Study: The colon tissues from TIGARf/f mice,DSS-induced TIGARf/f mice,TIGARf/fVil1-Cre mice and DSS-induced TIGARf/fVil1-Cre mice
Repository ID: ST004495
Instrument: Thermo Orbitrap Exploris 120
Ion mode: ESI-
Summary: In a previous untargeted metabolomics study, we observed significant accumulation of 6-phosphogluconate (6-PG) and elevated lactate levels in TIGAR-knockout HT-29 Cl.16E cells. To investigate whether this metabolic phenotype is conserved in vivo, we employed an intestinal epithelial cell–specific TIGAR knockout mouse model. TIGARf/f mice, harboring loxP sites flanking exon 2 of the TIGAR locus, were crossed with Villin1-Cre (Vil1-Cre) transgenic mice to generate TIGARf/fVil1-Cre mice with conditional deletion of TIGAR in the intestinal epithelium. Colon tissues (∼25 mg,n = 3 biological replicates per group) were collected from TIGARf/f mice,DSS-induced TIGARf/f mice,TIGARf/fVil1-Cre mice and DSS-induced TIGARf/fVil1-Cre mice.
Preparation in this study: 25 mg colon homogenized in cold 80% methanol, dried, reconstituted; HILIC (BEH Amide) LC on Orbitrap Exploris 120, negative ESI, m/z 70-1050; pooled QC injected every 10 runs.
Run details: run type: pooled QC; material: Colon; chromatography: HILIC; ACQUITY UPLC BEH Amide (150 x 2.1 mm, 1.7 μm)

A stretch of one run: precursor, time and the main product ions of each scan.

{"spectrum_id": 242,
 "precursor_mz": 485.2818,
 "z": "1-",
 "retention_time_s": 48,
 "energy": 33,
 "MZ": [59.0140, 61.9884, 96.9602, 141.0173, 196.1921, 202.0788, 203.0870, 223.0198, 286.0441, 305.0244, 353.0776, 485.2819],
 "intensity": [245, 149, 38, 186, 32, 1000, 497, 45, 30, 81, 35, 304]}

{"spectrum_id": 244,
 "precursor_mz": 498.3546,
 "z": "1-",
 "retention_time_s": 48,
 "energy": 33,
 "MZ": [61.9883, 109.0504, 202.0788, 203.0860, 422.3987],
 "intensity": [636, 22, 1000, 453, 25]}

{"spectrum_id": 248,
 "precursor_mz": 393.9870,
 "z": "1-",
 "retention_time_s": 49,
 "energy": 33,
 "MZ": [59.0138, 61.9886, 79.9426, 82.8729, 101.9964, 201.0701, 202.0580, 202.0788, 203.0867, 217.0044, 267.0279, 280.0260, 290.3011, 297.0270, 312.1721, 314.0309, 393.9869],
 "intensity": [46, 60, 28, 29, 31, 31, 31, 1000, 490, 37, 63, 109, 27, 149, 70, 901, 519]}

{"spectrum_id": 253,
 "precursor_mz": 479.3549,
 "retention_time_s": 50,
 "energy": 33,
 "MZ": [59.0140, 61.9886, 202.0788, 203.0865, 217.0042, 337.1835, 351.1997, 397.2297, 479.3559],
 "intensity": [43, 58, 1000, 554, 40, 61, 65, 45, 881]}

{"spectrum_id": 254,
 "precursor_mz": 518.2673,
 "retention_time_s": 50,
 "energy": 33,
 "MZ": [61.9885, 78.9594, 146.9667, 196.9296, 202.0544, 202.0788, 203.0866, 250.1447, 351.8236, 430.8830, 518.2669],
 "intensity": [69, 54, 49, 28, 47, 1000, 462, 161, 32, 28, 350]}

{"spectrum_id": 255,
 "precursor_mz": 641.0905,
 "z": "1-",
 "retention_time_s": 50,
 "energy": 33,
 "MZ": [61.9883, 94.9973, 105.0176, 111.9280, 173.0257, 202.0788, 203.0860, 385.0050, 543.0580, 575.7306, 625.0670, 641.0854],
 "intensity": [54, 124, 29, 33, 46, 1000, 548, 32, 228, 31, 39, 70]}

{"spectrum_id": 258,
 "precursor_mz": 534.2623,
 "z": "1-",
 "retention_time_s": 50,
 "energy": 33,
 "MZ": [61.9884, 78.9590, 83.0229, 105.9925, 146.9662, 201.0715, 202.0788, 203.0864, 443.2348, 457.2497, 458.2593, 487.2636, 490.2492, 534.2626],
 "intensity": [121, 101, 25, 35, 35, 36, 1000, 521, 33, 284, 437, 67, 31, 608]}

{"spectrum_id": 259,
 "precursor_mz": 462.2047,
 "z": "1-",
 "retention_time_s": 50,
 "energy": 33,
 "MZ": [61.9442, 61.9884, 96.9603, 146.9667, 194.0825, 201.0714, 202.0788, 203.0867, 425.2471, 462.2042],
 "intensity": [26, 73, 55, 30, 177, 33, 1000, 468, 28, 344]}

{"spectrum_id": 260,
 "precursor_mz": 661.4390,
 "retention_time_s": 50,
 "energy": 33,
 "MZ": [61.9883, 146.9659, 201.0717, 202.0788, 203.0863, 205.1598, 377.2841, 393.3159, 393.3831, 661.4393],
 "intensity": [10, 11, 7, 156, 81, 18, 25, 295, 9, 1000]}

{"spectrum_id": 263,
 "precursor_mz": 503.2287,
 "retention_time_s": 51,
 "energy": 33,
 "MZ": [61.9884, 80.9652, 146.9659, 202.0788, 203.0865, 253.8909, 339.1985, 421.2262, 503.2300],
 "intensity": [117, 364, 129, 1000, 483, 26, 112, 212, 45]}

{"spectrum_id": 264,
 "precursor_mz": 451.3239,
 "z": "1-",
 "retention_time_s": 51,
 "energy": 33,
 "MZ": [61.9885, 80.0879, 96.9598, 202.0788, 203.0866, 263.2139, 293.1813, 337.1830, 352.3509, 391.1512, 451.3238],
 "intensity": [58, 34, 31, 1000, 473, 26, 35, 34, 24, 32, 214]}

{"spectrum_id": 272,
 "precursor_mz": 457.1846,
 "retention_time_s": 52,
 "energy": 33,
 "MZ": [52.9226, 61.9884, 96.9600, 176.9290, 194.9405, 201.0717, 202.0542, 202.0788, 203.0861, 276.9431, 293.1793, 358.9471, 375.1811, 385.3084],
 "intensity": [26, 33, 200, 70, 48, 32, 41, 1000, 490, 36, 372, 39, 165, 34]}

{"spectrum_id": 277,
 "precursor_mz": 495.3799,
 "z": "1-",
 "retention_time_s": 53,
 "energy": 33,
 "MZ": [59.0139, 61.9884, 96.9604, 146.9658, 201.0668, 202.0544, 202.0583, 202.0788, 202.1031, 203.0867, 414.1035, 435.3603],
 "intensity": [646, 32, 32, 28, 25, 36, 20, 1000, 38, 449, 25, 306]}

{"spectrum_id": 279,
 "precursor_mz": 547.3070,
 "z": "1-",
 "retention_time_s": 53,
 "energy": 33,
 "MZ": [96.9601, 202.0788, 203.0864, 465.3039, 547.3071],
 "intensity": [714, 116, 57, 1000, 686]}

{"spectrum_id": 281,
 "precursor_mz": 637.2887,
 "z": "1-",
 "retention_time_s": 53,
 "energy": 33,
 "MZ": [61.9884, 201.0701, 202.0788, 203.0865, 205.1590, 457.2491, 473.2824, 555.2856, 637.2944],
 "intensity": [35, 22, 464, 241, 96, 73, 1000, 172, 86]}

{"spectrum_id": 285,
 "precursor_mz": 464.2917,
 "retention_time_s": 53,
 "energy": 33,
 "MZ": [96.9601, 97.9594, 202.0788, 203.0867, 464.2918],
 "intensity": [533, 13, 112, 49, 1000]}

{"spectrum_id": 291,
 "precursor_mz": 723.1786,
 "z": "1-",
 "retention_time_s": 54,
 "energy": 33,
 "MZ": [57.9757, 59.0138, 61.9884, 96.9605, 146.9656, 201.0705, 202.0788, 203.0869, 583.1387, 663.7599, 723.1764],
 "intensity": [69, 525, 51, 39, 41, 56, 1000, 557, 39, 33, 134]}

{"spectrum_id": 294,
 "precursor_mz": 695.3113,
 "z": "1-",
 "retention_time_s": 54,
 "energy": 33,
 "MZ": [59.0138, 78.9590, 202.0788, 203.0860, 277.1809, 695.3096],
 "intensity": [869, 69, 178, 90, 69, 1000]}

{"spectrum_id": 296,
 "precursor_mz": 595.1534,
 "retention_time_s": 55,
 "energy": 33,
 "MZ": [59.0139, 61.9884, 146.9664, 182.0236, 201.0687, 202.0788, 203.0870, 435.1011, 455.1021, 595.1547],
 "intensity": [1000, 216, 26, 25, 50, 973, 427, 42, 37, 98]}

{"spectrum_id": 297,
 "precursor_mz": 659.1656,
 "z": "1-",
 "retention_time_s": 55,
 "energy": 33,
 "MZ": [59.0139, 61.9883, 78.8948, 96.9605, 128.0059, 146.9522, 202.0544, 202.0788, 202.1034, 203.0863, 479.2811, 493.1404, 519.1187, 544.8388, 599.2217, 604.9428, 659.1662],
 "intensity": [304, 66, 24, 37, 27, 28, 45, 1000, 29, 506, 33, 29, 32, 29, 45, 27, 44]}

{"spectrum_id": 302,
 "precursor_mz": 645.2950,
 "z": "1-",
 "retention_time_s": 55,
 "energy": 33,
 "MZ": [59.0140, 61.9884, 69.9192, 96.9602, 159.0843, 163.1131, 202.0788, 203.0866, 217.0730, 219.0515, 277.0394, 339.2321, 343.1240, 345.1015, 359.1516, 360.1540, 361.1317, 419.1198, 561.2016, 563.1827, 579.2079, 629.2640, 645.2959],
 "intensity": [14, 22, 12, 10, 16, 12, 199, 103, 10, 24, 29, 18, 10, 28, 18, 12, 173, 18, 437, 34, 12, 279, 1000]}

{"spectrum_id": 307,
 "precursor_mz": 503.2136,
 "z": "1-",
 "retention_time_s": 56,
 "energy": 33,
 "MZ": [55.9135, 202.0788, 203.0866, 219.0516, 335.0255, 343.1195, 345.1011, 361.1332, 403.0855, 419.1196, 487.1825, 503.2136],
 "intensity": [46, 75, 33, 40, 7, 6, 6, 10, 11, 55, 41, 1000]}

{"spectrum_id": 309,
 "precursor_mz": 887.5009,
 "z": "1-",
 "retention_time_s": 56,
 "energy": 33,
 "MZ": [159.0847, 202.0788, 203.0864, 357.1371, 359.1526, 427.2153, 443.2469, 585.3242],
 "intensity": [94, 471, 241, 36, 1000, 540, 983, 32]}

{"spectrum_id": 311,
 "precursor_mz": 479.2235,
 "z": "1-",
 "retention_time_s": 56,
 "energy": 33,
 "MZ": [96.9600, 201.0727, 202.0788, 203.0867, 359.1545, 396.9651, 397.2261, 427.2226, 443.2463, 479.2231],
 "intensity": [1000, 30, 631, 292, 98, 23, 338, 59, 174, 189]}

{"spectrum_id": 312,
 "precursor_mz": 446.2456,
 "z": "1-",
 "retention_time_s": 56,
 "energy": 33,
 "MZ": [202.0788, 203.0868, 360.1465, 361.1520, 362.1530, 429.2177, 430.2163, 446.2478],
 "intensity": [178, 90, 35, 317, 1000, 37, 670, 917]}

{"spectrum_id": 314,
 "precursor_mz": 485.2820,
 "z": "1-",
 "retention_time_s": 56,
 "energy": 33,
 "MZ": [54.0325, 59.0137, 61.9883, 62.9641, 78.9590, 88.0406, 202.0788, 202.1034, 203.0864, 221.9403, 246.0502, 280.1239, 281.1273, 337.2176, 404.2156, 414.1952, 422.3137, 426.2012, 470.2549, 471.2617],
 "intensity": [434, 63, 103, 384, 86, 36, 1000, 36, 476, 29, 27, 80, 67, 72, 47, 32, 161, 36, 710, 67]}

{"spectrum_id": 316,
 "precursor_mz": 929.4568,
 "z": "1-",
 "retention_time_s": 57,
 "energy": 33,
 "MZ": [55.9135, 61.9883, 202.0788, 203.0869, 217.0723, 219.0508, 285.1324, 300.1455, 301.1663, 361.1332, 419.1215, 487.1826, 503.1174, 503.2136],
 "intensity": [58, 46, 767, 413, 62, 34, 39, 21, 126, 67, 56, 32, 33, 1000]}

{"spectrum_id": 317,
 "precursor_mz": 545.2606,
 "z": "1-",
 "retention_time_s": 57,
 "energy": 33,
 "MZ": [60.9118, 61.9883, 74.9906, 76.9698, 93.0017, 119.0170, 146.9653, 159.0846, 161.0636, 180.0459, 202.0788, 203.0863, 219.0514, 503.2139, 545.2612],
 "intensity": [16, 85, 35, 55, 20, 675, 35, 660, 70, 17, 601, 293, 20, 158, 1000]}

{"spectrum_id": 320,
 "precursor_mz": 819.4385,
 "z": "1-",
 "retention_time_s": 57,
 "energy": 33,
 "MZ": [61.9885, 132.1630, 135.1436, 201.0702, 202.0788, 203.0862, 243.1699, 359.1540, 419.0614, 443.2480, 485.8494],
 "intensity": [41, 26, 28, 44, 1000, 544, 26, 67, 28, 73, 29]}

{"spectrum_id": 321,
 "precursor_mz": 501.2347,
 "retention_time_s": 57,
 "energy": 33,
 "MZ": [59.0139, 61.9884, 141.0171, 201.0717, 202.0788, 203.0862, 217.0725, 255.2334, 337.2369, 359.1538, 417.1392, 435.1521, 440.8957, 501.2346],
 "intensity": [21, 14, 13, 5, 128, 77, 62, 11, 11, 8, 7, 12, 6, 1000]}

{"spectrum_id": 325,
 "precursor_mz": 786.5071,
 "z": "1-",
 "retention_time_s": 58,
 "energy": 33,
 "MZ": [53.9791, 59.0139, 61.9883, 78.9589, 135.9808, 166.8136, 183.0127, 192.0069, 201.0705, 202.0542, 202.0788, 203.0860, 229.0640, 281.2480, 283.2698, 327.2324, 330.9147, 339.1985, 361.1321, 393.4584, 420.6503, 424.1737, 458.2698, 476.2752, 512.8572, 633.0165, 786.5073],
 "intensity": [19, 52, 167, 132, 51, 20, 21, 35, 28, 19, 656, 332, 19, 32, 253, 204, 24, 107, 44, 21, 19, 33, 18, 26, 19, 21, 1000]}

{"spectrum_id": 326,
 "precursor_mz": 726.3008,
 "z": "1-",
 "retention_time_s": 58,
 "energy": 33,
 "MZ": [61.9884, 202.0788, 203.0861, 645.2909, 726.3000],
 "intensity": [1000, 337, 164, 20, 39]}

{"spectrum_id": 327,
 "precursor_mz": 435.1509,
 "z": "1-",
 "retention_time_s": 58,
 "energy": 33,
 "MZ": [59.0140, 61.9887, 154.0070, 179.0008, 183.0117, 201.0702, 202.0788, 203.0865, 223.1342, 254.9063, 270.9312, 302.8380, 339.1984, 351.0547, 353.2124, 374.2455, 374.8661, 375.2476, 389.3527, 417.3458, 419.1223, 435.1485],
 "intensity": [112, 47, 27, 27, 29, 40, 1000, 530, 29, 93, 27, 28, 33, 35, 105, 71, 77, 662, 96, 56, 73, 563]}

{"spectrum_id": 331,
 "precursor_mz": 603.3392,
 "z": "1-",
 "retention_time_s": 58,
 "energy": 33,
 "MZ": [159.0845, 161.0644, 202.0788, 203.0872, 217.0721, 285.1349, 301.1660, 359.1529, 427.2148, 443.2470],
 "intensity": [33, 31, 133, 67, 362, 170, 1000, 185, 97, 438]}

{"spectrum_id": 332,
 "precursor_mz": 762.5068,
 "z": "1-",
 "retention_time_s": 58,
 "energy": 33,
 "MZ": [61.9885, 78.9591, 135.9806, 183.0131, 202.0580, 202.0788, 203.0865, 205.9391, 259.2435, 281.2512, 283.2635, 303.2331, 305.2484, 325.1834, 326.1880, 339.1983, 679.4980, 762.5078],
 "intensity": [64, 112, 63, 37, 23, 903, 481, 26, 41, 32, 193, 365, 78, 133, 92, 36, 29, 1000]}

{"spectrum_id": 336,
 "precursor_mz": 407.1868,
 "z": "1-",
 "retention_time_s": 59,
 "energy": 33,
 "MZ": [183.0120, 202.0788, 203.0864, 325.1841, 407.1866],
 "intensity": [275, 59, 26, 1000, 180]}

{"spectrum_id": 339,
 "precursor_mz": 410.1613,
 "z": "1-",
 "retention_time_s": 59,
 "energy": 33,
 "MZ": [61.9884, 183.0122, 197.0276, 202.0788, 203.0867, 312.1718, 325.1844, 328.1847, 410.1611],
 "intensity": [152, 393, 26, 276, 146, 57, 1000, 48, 620]}

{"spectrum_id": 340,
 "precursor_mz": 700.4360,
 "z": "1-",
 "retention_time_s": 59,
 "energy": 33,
 "MZ": [61.9885, 183.0123, 197.0284, 202.0541, 202.0788, 202.1031, 203.0868, 309.0063, 324.9241, 325.1841, 326.1877, 339.1981],
 "intensity": [85, 175, 33, 33, 996, 37, 449, 34, 29, 1000, 32, 41]}

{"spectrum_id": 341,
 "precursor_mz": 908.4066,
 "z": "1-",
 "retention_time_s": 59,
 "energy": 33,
 "MZ": [59.0138, 61.9886, 202.0788, 202.1029, 203.0866],
 "intensity": [1000, 25, 707, 22, 350]}

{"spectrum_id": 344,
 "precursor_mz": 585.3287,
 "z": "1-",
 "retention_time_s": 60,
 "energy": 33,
 "MZ": [59.0139, 61.9883, 93.0014, 159.0845, 161.0645, 175.7838, 201.0709, 202.0788, 203.0866, 283.2634, 325.1840, 339.1978, 421.2032, 585.3311],
 "intensity": [51, 355, 54, 849, 58, 29, 32, 1000, 500, 223, 40, 302, 120, 110]}

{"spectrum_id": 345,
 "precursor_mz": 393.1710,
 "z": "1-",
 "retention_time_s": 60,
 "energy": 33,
 "MZ": [183.0120, 202.0788, 203.0860, 311.1685, 393.1712],
 "intensity": [254, 50, 29, 1000, 166]}

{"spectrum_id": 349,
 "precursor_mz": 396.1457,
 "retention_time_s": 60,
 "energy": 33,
 "MZ": [61.9884, 124.0769, 183.0123, 202.0788, 203.0864, 245.1550, 311.1687, 314.1708, 396.1463],
 "intensity": [147, 309, 322, 319, 156, 175, 1000, 41, 589]}

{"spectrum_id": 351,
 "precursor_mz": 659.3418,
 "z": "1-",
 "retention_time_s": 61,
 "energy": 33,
 "MZ": [61.9884, 104.1258, 146.9651, 183.0120, 184.0200, 202.0788, 203.0866, 297.1516, 311.1227, 311.1685, 325.1841, 339.1990, 607.4966, 659.3424],
 "intensity": [127, 24, 42, 278, 96, 1000, 489, 57, 43, 641, 742, 44, 40, 813]}

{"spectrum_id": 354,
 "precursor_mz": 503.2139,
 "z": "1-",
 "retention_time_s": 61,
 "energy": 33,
 "MZ": [55.9134, 61.9882, 202.0788, 203.0865, 219.0512, 335.0260, 339.1982, 345.1011, 361.1322, 403.0869, 419.1198, 487.1828, 503.2135],
 "intensity": [47, 5, 59, 32, 37, 5, 12, 8, 9, 7, 55, 35, 1000]}

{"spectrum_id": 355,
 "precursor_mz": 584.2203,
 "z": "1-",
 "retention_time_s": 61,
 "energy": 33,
 "MZ": [61.9884, 202.0788, 203.0865, 584.2217],
 "intensity": [1000, 89, 44, 25]}

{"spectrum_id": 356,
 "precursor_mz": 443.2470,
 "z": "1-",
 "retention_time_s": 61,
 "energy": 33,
 "MZ": [54.0240, 59.0140, 61.9885, 159.0852, 202.0788, 202.1518, 203.0868, 258.1144, 277.0400, 278.9422, 345.0995, 359.1530, 360.9451, 361.1321, 379.1444, 427.2164, 443.2474],
 "intensity": [23, 31, 50, 42, 835, 24, 479, 29, 32, 97, 39, 1000, 38, 640, 39, 560, 748]}

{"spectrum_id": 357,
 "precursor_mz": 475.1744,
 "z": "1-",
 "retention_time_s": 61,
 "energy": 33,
 "MZ": [59.0139, 61.9886, 146.9663, 183.0128, 184.0198, 201.0698, 202.0788, 203.0867, 311.1295, 311.1688, 393.1717],
 "intensity": [165, 51, 28, 108, 65, 21, 559, 266, 21, 1000, 357]}

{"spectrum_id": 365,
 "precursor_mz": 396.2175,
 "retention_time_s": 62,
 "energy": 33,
 "MZ": [59.0139, 61.9883, 65.9986, 98.8841, 124.0768, 183.0121, 184.0203, 202.0788, 203.0862, 229.1267, 245.1543, 298.1548, 311.1689, 314.1678, 324.2346, 339.1481, 396.2181],
 "intensity": [39, 154, 27, 23, 759, 132, 126, 625, 291, 25, 432, 43, 799, 34, 23, 23, 1000]}

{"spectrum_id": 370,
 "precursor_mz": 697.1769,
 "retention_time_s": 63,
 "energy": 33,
 "MZ": [59.0138, 61.9883, 202.0788, 203.0865, 209.0458, 283.2643, 575.1237, 593.1287, 697.1749],
 "intensity": [1000, 25, 269, 150, 30, 113, 25, 43, 24]}

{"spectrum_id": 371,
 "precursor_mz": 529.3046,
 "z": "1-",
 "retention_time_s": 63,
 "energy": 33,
 "MZ": [59.0138, 61.9884, 79.9572, 95.9527, 96.9601, 122.9753, 123.8862, 143.1069, 201.0193, 202.0788, 203.0865, 226.8351, 529.3044],
 "intensity": [36, 48, 47, 9, 236, 11, 8, 8, 8, 266, 144, 8, 1000]}

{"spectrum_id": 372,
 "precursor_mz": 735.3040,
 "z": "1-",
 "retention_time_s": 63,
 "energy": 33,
 "MZ": [61.9886, 78.9588, 146.9660, 201.0718, 202.0569, 202.0788, 203.0865, 223.2591, 653.3030, 735.3004],
 "intensity": [75, 157, 45, 41, 29, 1000, 603, 29, 301, 81]}
